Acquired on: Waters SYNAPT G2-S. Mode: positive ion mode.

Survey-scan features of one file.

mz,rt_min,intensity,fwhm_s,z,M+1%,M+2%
779.1579,17.08,6.8e2,36,-,-,-
374.3404,17.08,6.6e2,62,-,-,-
184.1695,17.08,6.3e2,44,-,-,-
746.5463,17.08,6.0e2,83,-,-,-
628.4911,17.08,5.9e2,29,-,-,-
688.5181,17.08,5.6e2,136,-,-,-
773.5723,17.08,5.1e2,29,-,-,-
153.0910,17.08,4.8e2,62,-,-,-
208.1338,17.08,4.1e2,46,-,-,-
764.2126,17.14,1.0e3,161,-,-,-
848.7711,17.14,9.2e2,25,-,-,-
382.2537,17.14,6.1e2,78,-,-,-
763.2157,17.22,3.2e3,122,1,33,-
817.6587,17.22,1.6e3,120,-,-,-
181.1338,17.22,7.6e2,222,-,-,-
577.5166,17.22,7.4e2,98,-,-,-
252.1944,17.22,4.6e2,37,-,-,-
389.3955,17.22,3.9e2,29,-,-,-
457.3028,17.22,3.4e2,32,-,-,-
308.1850,17.28,3.3e3,252,-,-,-
538.1621,17.28,2.7e3,244,-,-,-
750.5199,17.28,1.2e3,168,-,-,-
297.2166,17.28,1.0e3,223,-,-,-
803.6482,17.28,9.7e2,73,-,-,-
234.1849,17.28,8.4e2,230,-,-,-
365.2777,17.28,6.8e2,58,-,-,-
495.4397,17.28,5.8e2,78,-,-,-
760.5648,17.28,5.6e2,66,-,-,-
570.4561,17.28,5.4e2,41,-,-,-
776.5754,17.28,5.1e2,66,-,-,-
814.6156,17.28,4.9e2,41,-,-,-
792.6999,17.28,4.7e2,32,-,-,-
267.2088,17.28,4.4e2,20,-,-,-
535.4692,17.28,4.4e2,25,-,-,-
599.4979,17.28,4.0e2,29,-,-,-
664.4554,17.34,2.4e3,120,1,31,-
614.1698,17.34,1.2e3,53,1,62,-
829.6770,17.34,7.7e2,53,-,-,-
506.1035,17.34,7.4e2,61,-,-,-
435.3670,17.34,4.3e2,86,-,-,-
324.1996,17.34,3.9e2,20,-,-,-
237.1960,17.42,1.8e3,235,-,-,-
689.2070,17.42,1.1e3,32,-,-,-
794.7153,17.42,9.4e2,86,-,-,-
817.6437,17.42,9.2e2,42,-,-,-
775.6198,17.42,7.0e2,98,-,-,-
711.2062,17.42,6.5e2,86,-,-,-
644.4922,17.42,6.3e2,95,-,-,-
841.6428,17.42,6.2e2,25,-,-,-
821.7395,17.42,6.1e2,70,-,-,-
349.3289,17.42,5.6e2,120,-,-,-
236.2000,17.42,5.5e2,44,-,-,-
180.1019,17.42,5.4e2,110,-,-,-
768.7049,17.42,4.7e2,128,-,-,-
173.0790,17.42,3.5e2,29,-,-,-
283.1744,17.48,1.2e3,62,-,-,-
415.2550,17.48,1.0e3,46,-,-,-
476.3044,17.48,9.8e2,205,-,-,-
556.4405,17.48,9.4e2,124,-,-,-
224.1286,17.48,9.1e2,197,-,-,-
226.1439,17.48,8.4e2,259,-,-,-
365.1585,17.48,7.5e2,29,-,-,-
290.1753,17.48,7.3e2,73,-,-,-
372.0648,17.48,7.0e2,108,-,-,-
468.3884,17.48,6.9e2,254,-,-,-
437.3127,17.48,6.5e2,165,-,-,-
251.1755,17.48,6.1e2,54,-,-,-
328.9629,17.48,5.7e2,46,-,-,-
773.5851,17.48,5.6e2,32,-,-,-
836.5932,17.48,5.5e2,58,-,-,-
235.1803,17.48,4.9e2,41,-,-,-
282.2058,17.48,4.8e2,90,-,-,-
133.0863,17.56,1.8e3,256,-,-,-
751.5241,17.56,6.8e2,164,-,-,-
723.5226,17.56,5.7e2,46,-,-,-
540.4456,17.56,5.2e2,37,-,-,-
681.4897,17.56,5.1e2,29,-,-,-
533.3383,17.56,3.5e2,25,-,-,-
214.2531,17.62,2.0e3,239,-,-,-
815.6361,17.62,1.1e3,44,-,-,-
843.6604,17.62,1.0e3,17,-,-,-
445.0820,17.62,8.8e2,210,-,-,-
251.0466,17.62,7.2e2,234,-,-,-
848.7603,17.62,6.1e2,61,-,-,-
814.6427,17.62,4.9e2,25,-,-,-
774.5908,17.62,4.7e2,29,-,-,-
453.2063,17.62,4.1e2,34,-,-,-
282.9926,17.62,3.5e2,29,-,-,-
779.1445,17.70,1.5e3,49,-,-,-
313.3220,17.70,8.0e2,119,-,-,-
823.7537,17.70,7.7e2,112,-,-,-
789.6111,17.70,6.4e2,148,-,-,-
325.2113,17.70,6.1e2,264,-,-,-
557.4407,17.70,5.7e2,37,-,-,-
834.7482,17.70,5.6e2,140,-,-,-
149.0603,17.70,5.0e2,93,-,-,-
399.3572,17.70,4.9e2,91,-,-,-
526.4305,17.70,4.7e2,61,-,-,-
164.1076,17.70,4.7e2,41,-,-,-
502.3723,17.70,3.8e2,29,-,-,-
688.1976,17.76,5.2e3,218,-,-,-
195.1230,17.76,9.8e2,41,-,-,-
175.1327,17.76,7.2e2,230,-,-,-
816.6264,17.76,6.1e2,66,-,-,-
753.2341,17.76,5.5e2,144,-,-,-
209.0292,17.76,5.3e2,20,-,-,-
382.2505,17.76,4.7e2,36,-,-,-
752.6315,17.76,4.6e2,24,-,-,-
615.1858,17.76,4.6e2,37,-,-,-
813.5989,17.76,4.4e2,37,-,-,-
710.2047,17.82,1.3e3,95,-,-,-
206.1175,17.82,1.1e3,292,-,-,-
380.2937,17.82,9.3e2,254,-,-,-
371.3264,17.82,8.8e2,276,-,-,-
158.1544,17.82,8.2e2,193,-,-,-
459.2791,17.82,7.6e2,164,-,-,-
830.6662,17.82,7.5e2,127,-,-,-
614.4794,17.82,6.2e2,70,-,-,-
551.3268,17.82,5.8e2,112,-,-,-
238.1999,17.82,5.4e2,46,-,-,-
151.0970,17.90,5.4e2,161,-,-,-
790.6370,17.90,5.1e2,34,-,-,-
496.4174,17.90,4.7e2,42,-,-,-
658.5123,17.90,3.8e2,25,-,-,-
758.5560,17.90,3.8e2,29,-,-,-
536.1635,17.96,6.5e3,345,-,-,-
371.2264,17.96,1.7e3,251,-,-,-
520.1371,17.96,8.4e2,227,1,52,-
325.3283,17.96,7.3e2,329,-,-,-
193.1447,17.96,6.9e2,185,-,-,-
248.0585,17.96,6.1e2,54,-,-,-
234.1474,17.96,4.0e2,58,-,-,-
430.3872,18.04,1.3e3,115,-,-,-
241.2353,18.04,1.3e3,267,-,-,-
564.3572,18.04,1.0e3,181,-,-,-
388.2534,18.04,6.9e2,227,-,-,-
221.1379,18.04,6.5e2,95,-,-,-
759.5633,18.04,6.5e2,24,-,-,-
103.0758,18.04,6.4e2,239,-,-,-
281.1850,18.04,6.4e2,235,-,-,-
584.4699,18.04,6.0e2,230,-,-,-
207.1494,18.04,5.7e2,166,-,-,-
267.2069,18.04,5.7e2,83,-,-,-
401.2355,18.04,4.9e2,83,-,-,-
672.5238,18.04,4.4e2,74,-,-,-
118.0658,18.04,4.1e2,17,-,-,-
282.2778,18.04,3.7e2,36,-,-,-
668.6095,18.10,9.1e2,78,-,-,-
220.1700,18.10,6.3e2,98,-,-,-
279.2065,18.10,5.4e2,66,-,-,-
125.0714,18.18,1.6e3,218,-,-,-
192.1383,18.18,1.5e3,303,-,-,-
607.3880,18.18,1.0e3,98,-,-,-
750.5293,18.18,9.6e2,100,-,-,-
409.1803,18.18,9.1e2,54,-,-,-
261.1961,18.18,8.5e2,135,-,-,-
428.3726,18.18,6.6e2,58,-,-,-
552.5043,18.18,5.9e2,152,-,-,-
732.5353,18.18,5.7e2,86,-,-,-
292.1905,18.18,5.4e2,66,-,-,-
284.2941,18.18,5.2e2,161,-,-,-
784.4815,18.18,4.9e2,41,-,-,-
313.2726,18.18,4.0e2,49,-,-,-
689.2097,18.24,7.7e2,37,-,-,-
706.1309,18.24,7.6e2,61,-,-,-
750.5076,18.24,7.1e2,37,-,-,-
236.1645,18.24,6.5e2,108,-,-,-
347.1801,18.24,6.1e2,49,-,-,-
162.0915,18.24,4.8e2,152,-,-,-
614.1778,18.30,2.0e3,215,-,-,-
843.6628,18.30,9.0e2,29,-,-,-
495.2647,18.30,8.4e2,293,-,-,-
537.4883,18.30,7.4e2,46,-,-,-
290.1734,18.30,6.7e2,53,-,-,-
835.5950,18.30,5.1e2,20,-,-,-
540.1599,18.30,4.7e2,70,-,-,-
516.5407,18.30,4.4e2,46,-,-,-
284.2646,18.30,3.7e2,34,-,-,-
327.2006,18.38,1.9e3,230,-,-,-
664.4485,18.38,1.7e3,34,-,-,-
323.1957,18.38,1.4e3,242,-,-,-
815.6452,18.38,1.0e3,46,-,-,-
520.3299,18.38,9.8e2,90,-,-,-
831.6704,18.38,8.1e2,95,-,-,-
369.4277,18.38,7.2e2,333,-,-,-
575.4966,18.38,6.8e2,95,-,-,-
787.5892,18.38,5.3e2,42,-,-,-
590.4227,18.38,4.9e2,46,-,-,-
335.1685,18.38,4.3e2,29,-,-,-
395.1662,18.38,4.2e2,32,-,-,-
780.7075,18.38,3.2e2,29,-,-,-
217.1046,18.44,3.7e3,218,-,-,-
184.1692,18.44,8.2e2,95,-,-,-
696.4345,18.44,7.4e2,190,-,-,-
237.0792,18.44,6.2e2,95,-,-,-
841.6737,18.44,6.0e2,41,-,-,-
792.6623,18.44,5.9e2,100,-,-,-
846.6916,18.44,5.6e2,61,-,-,-
365.1631,18.44,5.5e2,36,-,-,-
223.0810,18.44,5.1e2,53,-,-,-
475.0011,18.44,4.3e2,24,-,-,-
120.1029,18.44,3.6e2,42,-,-,-
415.2523,18.52,1.1e3,135,-,-,-
710.2014,18.52,1.1e3,70,-,-,-
439.2007,18.52,8.6e2,148,-,-,-
212.2008,18.52,6.5e2,119,-,-,-
615.1774,18.52,6.5e2,140,-,-,-
846.7062,18.52,6.0e2,74,-,-,-
185.1654,18.52,5.6e2,177,-,-,-
792.6788,18.52,4.8e2,46,-,-,-
728.5784,18.52,4.5e2,20,-,-,-
179.1544,18.52,4.3e2,74,-,-,-
213.2413,18.52,3.9e2,37,-,-,-
641.5869,18.52,3.8e2,58,-,-,-
776.5647,18.52,3.5e2,17,-,-,-
817.6768,18.58,7.8e2,81,-,-,-
224.1636,18.58,4.8e2,25,-,-,-
570.4565,18.58,4.6e2,37,-,-,-
746.5558,18.58,4.5e2,41,-,-,-
118.0658,18.58,4.5e2,16,-,-,-
773.5772,18.58,4.0e2,49,-,-,-
272.2578,18.58,3.9e2,37,-,-,-
763.2170,18.66,2.4e3,90,-,-,-
152.1073,18.66,1.4e3,107,-,-,-
182.1903,18.66,1.2e3,166,-,-,-
309.1883,18.66,1.1e3,156,-,-,-
752.6451,18.66,8.8e2,86,-,-,-
652.4096,18.66,8.5e2,218,-,-,-
355.2165,18.66,6.0e2,49,-,-,-
818.6601,18.66,5.8e2,49,-,-,-
842.6626,18.66,4.8e2,115,-,-,-
540.4458,18.66,4.5e2,70,-,-,-
208.0337,18.66,4.5e2,73,-,-,-
489.3167,18.66,4.4e2,29,-,-,-
496.4206,18.66,4.4e2,25,-,-,-
170.1178,18.66,4.3e2,78,-,-,-
418.0340,18.66,4.1e2,41,-,-,-
557.4454,18.66,4.0e2,34,-,-,-
801.6219,18.66,3.8e2,37,-,-,-
282.2048,18.66,3.7e2,29,-,-,-
509.4606,18.66,3.4e2,34,-,-,-
184.1811,18.72,1.7e3,103,-,-,-
399.2494,18.72,1.3e3,225,-,-,-
237.1595,18.72,9.8e2,254,-,-,-
328.2090,18.72,8.2e2,135,-,-,-
269.2661,18.72,7.6e2,213,-,-,-
829.6584,18.72,7.5e2,210,-,-,-
212.1642,18.72,7.0e2,275,-,-,-
240.2057,18.72,5.0e2,37,-,-,-
837.6087,18.72,4.9e2,49,-,-,-
284.0255,18.72,4.4e2,37,-,-,-
465.3417,18.72,4.4e2,53,-,-,-
457.3016,18.72,4.2e2,49,-,-,-
150.1128,18.72,3.8e2,41,-,-,-
503.1068,18.78,2.4e3,132,-,-,-
787.5973,18.78,8.9e2,53,-,-,-
320.2934,18.78,6.7e2,169,-,-,-
669.6199,18.78,5.6e2,95,-,-,-
311.2688,18.78,5.5e2,78,-,-,-
533.3420,18.78,5.3e2,36,-,-,-
628.4972,18.78,5.3e2,58,-,-,-
315.1780,18.78,5.1e2,41,-,-,-
228.2682,18.78,5.1e2,37,-,-,-
164.1071,18.78,4.4e2,54,-,-,-
124.0872,18.86,1.2e3,194,-,-,-
327.0772,18.86,7.2e2,303,-,-,-
225.1958,18.86,7.2e2,140,-,-,-
137.0461,18.86,7.1e2,132,-,-,-
372.0648,18.86,6.8e2,41,-,-,-
644.4903,18.86,6.8e2,73,-,-,-
502.3703,18.86,5.6e2,49,-,-,-
307.0420,18.86,4.9e2,20,-,-,-
355.2854,18.86,4.5e2,49,-,-,-
354.2847,18.92,7.2e2,209,-,-,-
835.5800,18.92,4.8e2,20,-,-,-
659.4787,18.92,4.6e2,29,-,-,-
701.4036,19.00,1.0e3,37,1,59,-
803.6448,19.00,7.6e2,42,-,-,-
815.6583,19.00,7.0e2,58,1,70,-
281.0993,19.00,5.2e2,66,-,-,-
239.1763,19.00,5.0e2,34,-,-,-
285.2912,19.00,5.0e2,53,-,-,-
543.1310,19.00,4.8e2,90,-,-,-
828.5107,19.00,4.5e2,46,-,-,-
839.6275,19.00,4.3e2,24,-,-,-
153.1028,19.00,4.3e2,73,-,-,-
811.5903,19.00,4.0e2,41,-,-,-
210.1571,19.06,1.5e3,157,-,-,-
707.1294,19.06,1.4e3,91,-,-,-
322.2116,19.06,1.3e3,173,-,-,-
166.1343,19.06,6.8e2,256,-,-,-
816.6320,19.06,6.3e2,41,-,-,-
270.3150,19.06,6.1e2,247,-,-,-
783.1441,19.06,5.6e2,41,-,-,-
844.6876,19.06,5.4e2,36,-,-,-
193.0351,19.06,5.2e2,83,-,-,-
343.9917,19.06,4.9e2,46,-,-,-
365.2766,19.06,3.6e2,29,-,-,-
343.2952,19.14,1.4e3,295,-,-,-
199.1801,19.14,9.6e2,166,-,-,-
740.4608,19.14,5.8e2,159,-,-,-
482.4024,19.14,4.5e2,44,-,-,-
796.7414,19.14,4.1e2,32,-,-,-
283.2624,19.20,1.2e3,156,-,-,-
752.6375,19.20,5.6e2,37,-,-,-
224.1650,19.20,5.2e2,61,-,-,-
167.1177,19.20,4.9e2,90,-,-,-
109.1016,19.20,4.1e2,44,-,-,-
753.2377,19.25,8.2e2,112,-,-,-
110.0720,19.25,5.7e2,86,-,-,-
212.2015,19.25,5.6e2,127,-,-,-
271.1518,19.25,4.8e2,112,-,-,-
296.2941,19.34,1.6e3,313,-,-,-
170.1653,19.34,1.5e3,83,-,-,-
837.2458,19.34,8.8e2,32,-,-,-
371.1027,19.34,8.0e2,124,-,-,-
608.3796,19.34,7.8e2,112,-,-,-
211.1813,19.34,7.5e2,131,-,-,-
693.1727,19.34,7.4e2,46,-,-,-
816.6443,19.34,7.1e2,98,-,-,-
239.1449,19.34,5.7e2,42,-,-,-
153.0912,19.34,5.2e2,140,-,-,-
184.0734,19.34,5.2e2,53,-,-,-
208.1327,19.34,4.7e2,29,-,-,-
207.1856,19.39,9.0e2,218,-,-,-
633.1109,19.39,6.1e2,168,-,-,-
181.1579,19.39,6.1e2,41,-,-,-
389.3955,19.39,5.6e2,149,-,-,-
813.6308,19.39,4.8e2,29,-,-,-
732.5471,19.39,4.7e2,50,-,-,-
439.1961,19.48,1.0e3,69,-,-,-
176.1070,19.48,7.8e2,198,-,-,-
194.1174,19.48,6.4e2,49,-,-,-
213.2403,19.48,5.6e2,127,-,-,-
308.2320,19.48,5.5e2,140,-,-,-
760.5819,19.48,5.2e2,37,-,-,-
427.3887,19.53,9.1e2,201,-,-,-
768.7006,19.53,5.9e2,32,-,-,-
512.4184,19.53,5.4e2,54,-,-,-
188.1283,19.53,5.0e2,66,-,-,-
118.0654,19.53,4.8e2,73,-,-,-
198.1595,19.53,4.5e2,32,-,-,-
499.1510,19.62,1.6e3,123,-,-,-
723.5175,19.62,1.3e3,41,-,-,-
429.2413,19.62,8.3e2,83,-,-,-
745.5539,19.62,5.4e2,24,-,-,-
546.4013,19.62,3.6e2,34,-,-,-
779.1478,19.68,2.4e3,112,-,-,-
631.1102,19.68,8.6e2,255,-,-,-
459.2780,19.68,8.2e2,123,-,-,-
343.0725,19.68,6.4e2,95,-,-,-
570.5950,19.68,5.9e2,185,-,-,-
299.1616,19.68,5.2e2,102,-,-,-
672.5220,19.68,4.8e2,34,-,-,-
340.3931,19.68,4.3e2,37,-,-,-
668.6103,19.73,8.7e2,46,-,-,-
313.3206,19.73,6.6e2,70,-,-,-
629.3183,19.73,6.1e2,17,-,-,-
845.6784,19.73,5.5e2,91,-,-,-
673.3353,19.73,4.7e2,29,-,-,-
180.1019,19.73,4.4e2,29,-,-,-
687.4333,19.73,3.7e2,25,-,-,-
782.1471,19.82,8.2e2,166,-,-,-
445.2903,19.82,7.6e2,115,-,-,-
182.1732,19.82,7.3e2,329,-,-,-
792.6702,19.82,6.6e2,86,1,70,-
796.7360,19.82,6.3e2,62,-,-,-
382.2540,19.82,5.2e2,86,-,-,-
801.6258,19.82,4.5e2,25,-,-,-
707.1256,19.87,1.4e3,62,-,-,-
250.1925,19.87,8.6e2,37,-,-,-
354.2838,19.87,6.8e2,46,-,-,-
452.6068,19.87,6.4e2,189,-,-,-
322.7128,19.87,6.2e2,95,-,-,-
355.2189,19.87,4.9e2,61,-,-,-
547.3574,19.87,3.1e2,29,-,-,-
608.3866,19.96,1.0e3,107,-,-,-
710.2053,19.96,9.9e2,61,-,-,-
483.1792,19.96,8.9e2,103,-,-,-
632.1112,19.96,8.0e2,86,-,-,-
489.3183,19.96,7.2e2,78,-,-,-
279.2063,19.96,4.1e2,41,-,-,-
195.1234,19.96,3.7e2,25,-,-,-
305.1566,20.01,1.4e3,164,-,-,-
815.6469,20.01,8.5e2,115,-,-,-
688.2110,20.01,7.8e2,29,-,-,-
225.1960,20.01,6.3e2,149,-,-,-
193.1698,20.01,6.1e2,181,-,-,-
750.5157,20.01,5.8e2,58,-,-,-
709.4456,20.01,5.2e2,66,-,-,-
509.3600,20.01,4.8e2,71,-,-,-
789.6108,20.01,4.0e2,22,-,-,-
504.0966,20.01,3.4e2,20,-,-,-
780.1476,20.10,1.8e3,98,1,79,-
664.4457,20.10,1.2e3,16,-,-,-
318.7187,20.10,6.5e2,271,-,-,-
848.7671,20.10,5.6e2,86,-,-,-
373.2184,20.10,5.4e2,61,-,-,-
465.3461,20.10,5.1e2,74,-,-,-
746.5585,20.10,5.0e2,49,-,-,-
